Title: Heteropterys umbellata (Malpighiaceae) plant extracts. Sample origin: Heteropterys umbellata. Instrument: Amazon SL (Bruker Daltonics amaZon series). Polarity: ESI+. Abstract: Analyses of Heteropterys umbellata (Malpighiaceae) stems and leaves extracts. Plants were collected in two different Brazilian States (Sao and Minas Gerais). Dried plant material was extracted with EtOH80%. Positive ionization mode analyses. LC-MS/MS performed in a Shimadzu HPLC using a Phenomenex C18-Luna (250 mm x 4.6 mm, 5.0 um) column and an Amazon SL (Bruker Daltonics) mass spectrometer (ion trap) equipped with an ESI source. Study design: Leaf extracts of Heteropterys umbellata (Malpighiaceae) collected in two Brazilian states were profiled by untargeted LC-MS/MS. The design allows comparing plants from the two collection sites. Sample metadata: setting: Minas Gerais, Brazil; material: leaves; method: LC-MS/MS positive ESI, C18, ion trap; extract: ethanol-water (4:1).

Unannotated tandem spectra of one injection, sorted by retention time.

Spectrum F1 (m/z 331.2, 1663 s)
mz,intensity
226.8,100
274.9,52
175.0,51
227.2,9
175.4,8
230.9,5
275.3,4

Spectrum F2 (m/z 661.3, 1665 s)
mz,intensity
371.2,100
195.1,73
413.2,70
457.4,69
365.4,66
370.1,59
642.4,56
251.1,55
239.1,53
459.3,53
643.4,53
321.3,52
626.5,51
369.3,51
383.3,51
625.3,51
308.9,50
381.0,49

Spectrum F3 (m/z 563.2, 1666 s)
mz,intensity
357.2,100
237.1,95
271.0,82
209.1,82
295.1,74
415.2,74
489.1,72
403.3,70
529.3,63
255.1,59
267.2,58
341.1,52
477.3,51
269.1,51
431.2,51
345.2,51
517.1,50
197.1,50

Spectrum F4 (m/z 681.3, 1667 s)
mz,intensity
345.2,100
329.2,82
211.1,74
417.2,72
267.2,71
533.1,65
357.2,62
283.1,58
473.1,55
550.4,53
341.2,52
311.1,51
649.3,47
255.1,46
361.2,46
271.1,46
325.3,42
367.1,42

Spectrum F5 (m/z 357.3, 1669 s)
mz,intensity
283.1,100
209.0,66
127.2,34
164.1,33
323.2,15
283.5,12
223.1,12
209.4,10
127.6,4
164.5,4

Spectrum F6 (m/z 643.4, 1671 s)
mz,intensity
251.2,100
305.1,100
309.1,100
421.2,85
446.2,84
325.2,83
568.2,83
383.1,76
411.2,75
335.2,74
569.1,73
395.2,73
357.2,70
423.1,70
453.2,69
262.9,68
583.1,67
341.1,62

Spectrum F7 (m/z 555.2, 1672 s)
mz,intensity
537.5,100
295.0,88
536.2,72
497.2,71
481.0,58
454.9,54
395.2,52
485.3,49
368.1,49
251.0,48
269.1,47
495.4,45
451.1,44
293.2,43
365.2,42
193.1,42
279.1,42
253.2,41

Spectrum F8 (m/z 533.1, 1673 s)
mz,intensity
181.0,100
253.1,92
403.3,90
271.1,86
311.2,83
445.2,82
211.1,77
343.3,73
385.2,65
459.2,61
401.2,61
313.2,60
295.0,59
255.1,44
475.2,42
267.2,41
515.1,40
327.1,39

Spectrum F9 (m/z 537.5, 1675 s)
mz,intensity
287.2,100
391.2,77
518.1,71
452.1,44
500.8,35
519.2,26
209.2,14
198.9,11
287.6,10
518.5,9
391.6,7

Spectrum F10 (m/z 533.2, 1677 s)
mz,intensity
255.1,100
459.2,79
271.2,47
237.1,36
343.2,34
515.2,33
371.3,32
401.2,26
213.1,25
497.2,24
209.2,24
329.1,24
325.2,24
197.1,22
181.1,20
301.0,20
311.3,20
211.2,19

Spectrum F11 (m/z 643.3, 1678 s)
mz,intensity
321.1,100
323.1,77
339.1,76
632.7,74
329.2,63
307.2,62
511.1,58
249.1,57
309.1,55
397.2,52
295.2,50
314.1,47
568.3,44
209.1,44
280.0,43
363.4,40
482.2,40
499.2,40

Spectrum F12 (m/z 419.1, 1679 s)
mz,intensity
345.1,100
271.1,44
197.1,41
211.0,34
179.1,26
213.0,25
237.1,25
327.2,24
401.3,22
285.4,19
387.2,17
265.1,16
123.2,15
181.1,15
382.4,14
383.5,14
362.9,14
293.1,13

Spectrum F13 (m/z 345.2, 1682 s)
mz,intensity
271.1,100
140.1,32
271.4,16
271.6,6
123.2,5
286.8,4
140.4,3
197.1,2

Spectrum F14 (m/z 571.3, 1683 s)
mz,intensity
295.1,100
535.3,95
323.1,76
309.2,75
264.9,69
255.1,68
237.0,68
423.3,64
253.1,61
465.2,60
223.1,59
501.3,59
351.2,56
310.2,56
490.2,55
553.3,52
383.1,49
325.1,46

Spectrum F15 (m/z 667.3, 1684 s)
mz,intensity
345.1,100
271.1,80
255.1,67
631.3,63
327.3,62
329.1,55
635.2,51
195.1,51
313.2,51
351.2,48
323.2,48
633.4,47
237.2,44
593.4,43
559.2,42
547.2,40
370.0,40
369.3,39

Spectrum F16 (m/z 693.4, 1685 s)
mz,intensity
353.2,100
385.2,97
389.2,90
607.2,90
409.2,82
659.5,79
605.3,71
209.3,68
564.2,64
429.1,61
417.1,60
227.0,58
359.2,58
267.0,57
401.1,57
266.1,56
533.2,55
350.1,54

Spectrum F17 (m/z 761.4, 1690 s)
mz,intensity
515.2,100
293.2,98
687.4,96
641.3,88
457.1,87
437.2,81
265.2,70
743.5,66
411.2,64
341.1,61
295.1,60
389.2,59
311.2,57
427.1,57
413.1,57
696.1,55
425.1,54
357.1,54

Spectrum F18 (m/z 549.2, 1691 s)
mz,intensity
531.3,100
419.2,63
532.3,59
179.1,49
277.1,39
237.2,39
253.1,39
367.3,38
287.0,37
345.1,36
349.1,36
271.1,34
181.1,34
531.6,34
327.0,32
512.2,31
395.1,30
401.1,29

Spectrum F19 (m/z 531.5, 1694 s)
mz,intensity
311.1,100
513.3,86
289.2,72
165.2,69
239.4,61
253.2,60
494.3,56
309.1,55
177.0,42
512.2,41
503.3,37
487.2,34
273.2,23
485.3,20
187.1,15
426.2,12
311.5,12
513.7,10

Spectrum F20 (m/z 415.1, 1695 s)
mz,intensity
255.1,100
209.1,55
179.1,31
267.1,27
283.1,27
284.1,26
119.4,24
397.3,22
378.2,22
396.3,21
223.1,21
225.1,19
207.1,19
295.3,17
341.2,16
281.2,16
383.1,16
255.4,16

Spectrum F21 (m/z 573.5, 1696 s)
mz,intensity
311.2,100
253.1,55
329.1,53
353.2,52
555.3,40
385.3,37
211.1,37
309.2,35
499.2,34
293.3,32
197.0,31
538.2,30
325.2,29
177.2,27
339.1,27
307.2,27
291.2,26
527.2,26

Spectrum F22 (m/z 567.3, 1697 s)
mz,intensity
493.2,100
195.1,96
515.1,70
329.2,69
271.2,67
339.2,64
345.2,63
323.2,53
435.1,51
277.1,50
321.1,49
337.2,48
272.2,43
535.2,43
267.1,43
255.1,42
479.3,41
221.1,41

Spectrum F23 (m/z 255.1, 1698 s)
mz,intensity
181.0,100
123.4,99
122.1,38
197.1,30
121.3,23
138.1,22
123.7,17
181.4,10
122.5,4
197.5,4

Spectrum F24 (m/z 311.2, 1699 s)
mz,intensity
209.1,100
179.1,75
209.5,11
235.0,6

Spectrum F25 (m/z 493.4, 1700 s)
mz,intensity
361.1,100
287.2,69
301.2,62
359.2,56
271.1,48
268.9,44
239.2,42
255.1,41
197.1,28
333.3,26
345.1,23
222.1,21
459.3,16
361.5,12
287.6,7
301.6,7
359.6,6
255.5,5

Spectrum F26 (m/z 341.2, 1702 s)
mz,intensity
341.2,100
209.1,45
181.1,32
341.5,26
183.1,26
323.3,23
193.1,18
235.0,17
195.1,17
322.1,16
296.1,14
267.1,14
305.0,13
147.2,11
197.2,11
255.1,10
206.2,9
240.2,9

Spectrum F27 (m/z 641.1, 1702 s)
mz,intensity
271.1,100
345.1,99
211.1,91
359.2,82
381.2,78
393.1,76
367.2,73
550.8,67
560.3,60
443.1,59
394.2,57
331.5,49
255.0,47
289.1,46
609.2,46
339.2,45
553.1,45
566.3,44

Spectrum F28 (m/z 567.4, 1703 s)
mz,intensity
271.2,100
493.2,95
237.1,48
199.1,39
197.1,37
395.1,36
549.3,34
385.3,33
405.2,33
359.2,32
459.2,32
351.2,31
285.1,30
308.1,30
367.1,29
211.0,28
295.4,28
349.2,28

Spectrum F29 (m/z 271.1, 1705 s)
mz,intensity
197.0,100
255.6,45
239.1,14
197.4,10
197.9,9
123.2,9
256.0,4

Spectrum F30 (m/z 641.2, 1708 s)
mz,intensity
285.2,100
567.2,68
439.0,61
276.1,53
511.1,52
271.1,51
309.1,49
239.1,48
359.2,47
437.3,46
604.3,44
607.2,44
556.4,43
481.3,41
237.0,40
395.1,37
605.2,37
307.1,35

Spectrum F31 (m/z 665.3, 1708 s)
mz,intensity
367.2,100
329.0,69
345.1,60
647.3,56
457.2,54
417.2,53
343.2,46
285.2,42
590.3,41
277.0,38
330.2,37
579.4,37
401.1,35
531.3,34
576.4,34
326.2,33
253.1,33
403.4,32

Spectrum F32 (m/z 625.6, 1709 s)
mz,intensity
551.3,100
255.2,74
311.2,72
329.2,67
494.3,66
403.2,65
285.1,55
367.2,55
491.2,52
271.1,51
343.1,49
571.3,49
309.2,42
211.9,40
401.2,40
211.1,39
301.1,37
417.1,37

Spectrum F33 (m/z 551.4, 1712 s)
mz,intensity
389.2,100
269.2,58
345.1,57
251.3,55
477.2,50
419.1,44
516.1,44
212.9,35
193.2,29
393.3,28
271.2,22
255.2,21
311.1,20
289.2,13
389.6,12
228.1,11
239.1,7
269.6,7

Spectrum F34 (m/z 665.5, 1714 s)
mz,intensity
345.2,100
329.2,93
385.3,93
443.2,85
267.2,83
251.1,70
285.1,65
647.2,63
589.2,60
457.2,59
283.2,57
325.2,55
295.2,55
355.2,54
399.2,54
577.4,54
384.2,53
239.1,52

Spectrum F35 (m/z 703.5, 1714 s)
mz,intensity
311.2,100
237.1,84
498.6,82
587.1,76
617.2,69
367.1,65
345.2,64
597.3,60
235.0,53
327.2,53
685.3,52
313.1,52
515.3,50
415.2,44
228.8,43
267.3,43
323.1,43
329.2,40

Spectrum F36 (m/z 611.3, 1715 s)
mz,intensity
593.3,100
239.0,83
329.1,78
321.1,70
211.2,66
270.1,63
409.3,61
419.0,60
592.3,59
517.3,58
523.4,58
181.1,54
295.1,53
370.3,52
363.1,50
496.5,49
195.1,49
365.2,48

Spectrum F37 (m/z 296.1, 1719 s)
mz,intensity
278.0,100
250.0,28
278.4,18
279.0,16
296.0,6
251.0,5
250.4,5
279.3,3
215.0,3
251.3,1

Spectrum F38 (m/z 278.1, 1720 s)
mz,intensity
250.0,100
250.3,18
251.0,15
215.1,13
278.0,10
251.3,2
278.3,2
215.4,2
214.1,2
216.2,2
249.1,1

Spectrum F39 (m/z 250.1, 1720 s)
mz,intensity
215.0,100
250.0,68
215.4,17
214.1,9
250.4,8
215.8,4
193.1,4
231.2,3
214.4,2
147.3,1
205.2,1

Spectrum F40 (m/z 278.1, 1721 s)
mz,intensity
250.0,100
250.3,19
215.0,16
251.0,15
215.4,3
251.3,2
216.1,2
214.1,1

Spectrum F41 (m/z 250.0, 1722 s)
mz,intensity
215.1,100
215.4,15
216.1,12
214.0,9
216.4,3
214.3,2

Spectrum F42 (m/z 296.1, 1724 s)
mz,intensity
278.0,100
250.0,36
278.4,19
279.0,18
296.0,10
250.4,6
251.0,5
279.3,3
215.0,2
296.4,1

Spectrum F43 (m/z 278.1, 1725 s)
mz,intensity
250.0,100
251.0,16
250.4,12
215.0,12
278.0,10
251.3,2
149.1,2
214.0,2
235.2,2
205.1,1
216.1,1
215.4,1
278.4,1
204.2,1
223.1,1
249.2,1

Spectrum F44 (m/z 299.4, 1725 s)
mz,intensity
280.0,100
281.0,23
282.0,17
280.4,17
252.0,16
253.0,7
254.0,6
281.4,4
282.4,3
252.4,3
217.0,2
250.2,2
253.4,1

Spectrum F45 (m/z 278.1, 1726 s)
mz,intensity
250.0,100
215.0,16
250.4,14
251.0,10
215.4,2
251.3,2
216.0,1

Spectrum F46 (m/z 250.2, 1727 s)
mz,intensity
215.0,100
215.4,14
214.0,11
215.9,6
214.4,2

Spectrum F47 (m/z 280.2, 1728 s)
mz,intensity
252.0,100
252.9,18
252.4,12
217.0,9
215.0,8
216.0,2
218.0,2
253.3,2
217.4,1

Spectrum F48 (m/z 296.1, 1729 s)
mz,intensity
278.0,100
250.0,32
279.0,16
278.5,11
296.0,10
251.0,6
250.5,3
279.5,3
215.2,2
277.3,1
259.1,1

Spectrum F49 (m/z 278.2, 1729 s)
mz,intensity
250.0,100
215.1,15
278.0,12
250.4,10
149.0,5
251.1,4
221.1,3
216.0,3
235.1,3
249.1,3
278.4,3
203.0,3
242.1,2
243.0,2
213.2,1
219.1,1
149.3,1
259.1,1

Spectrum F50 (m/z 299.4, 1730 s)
mz,intensity
280.0,100
281.0,26
282.0,23
252.0,16
280.4,10
253.0,8
254.0,7
282.4,2
252.4,2
238.2,2
217.0,2
239.1,2
263.2,1

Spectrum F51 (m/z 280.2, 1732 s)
mz,intensity
252.0,100
253.0,21
252.5,11
215.0,10
217.0,10
216.1,2
214.1,2
253.5,2
215.4,2
250.8,1
218.1,1

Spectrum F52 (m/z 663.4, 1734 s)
mz,intensity
383.2,100
195.1,78
251.1,77
533.4,74
255.1,74
431.2,71
329.1,66
589.2,66
311.2,61
330.2,56
345.0,55
295.1,51
301.1,49
575.3,48
629.5,46
341.2,45
459.3,45
471.0,44

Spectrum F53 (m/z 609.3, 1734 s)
mz,intensity
271.1,100
343.3,87
478.2,82
575.4,74
307.3,72
255.1,66
471.1,63
251.1,51
404.1,47
197.1,46
167.1,40
419.3,38
238.0,38
535.2,38
403.2,37
501.3,36
577.2,35
277.2,35

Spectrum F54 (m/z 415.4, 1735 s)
mz,intensity
255.1,100
267.1,85
209.1,77
223.1,62
341.2,60
283.0,60
397.2,51
378.2,48
295.2,42
396.3,40
284.2,38
379.2,36
197.1,35
256.1,32
254.2,28
119.3,28
329.3,27
210.0,27

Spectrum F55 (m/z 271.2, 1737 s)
mz,intensity
197.0,100
137.2,25
254.1,16
197.5,8
137.7,1

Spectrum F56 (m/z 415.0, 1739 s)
mz,intensity
209.1,100
255.1,91
397.2,56
283.1,56
267.0,41
396.3,31
223.1,24
207.0,23
341.2,21
137.4,21
378.2,20
365.2,20
329.2,20
295.2,20
191.1,18
225.0,17
270.9,17
239.0,16

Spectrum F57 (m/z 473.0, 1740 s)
mz,intensity
209.0,100
455.2,86
325.1,51
267.1,49
313.1,47
251.0,43
399.1,41
283.1,33
193.1,32
265.0,31
437.2,31
285.1,29
181.2,25
305.2,24
281.2,24
441.2,22
255.1,22
341.2,21

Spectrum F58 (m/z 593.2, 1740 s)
mz,intensity
311.2,100
575.4,99
313.2,87
255.1,87
329.2,79
237.1,69
576.3,67
387.2,67
333.1,66
345.2,61
519.2,58
385.3,53
271.0,52
195.1,50
255.6,45
403.1,45
181.1,45
239.1,44

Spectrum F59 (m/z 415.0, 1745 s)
mz,intensity
255.1,100
209.0,74
283.2,32
267.2,28
327.1,19
197.0,19
207.1,16
295.3,15
383.2,13
255.5,13
223.1,11
379.2,11
397.3,11
325.2,10
213.1,9
309.2,9
195.0,8
163.1,8

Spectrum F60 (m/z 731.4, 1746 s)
mz,intensity
382.1,100
357.1,78
636.3,58
503.1,57
225.1,56
639.3,55
381.2,55
237.1,55
297.2,53
235.1,52
596.8,51
311.0,50
425.2,50
375.1,46
415.1,45
255.2,44
423.3,40
615.6,38
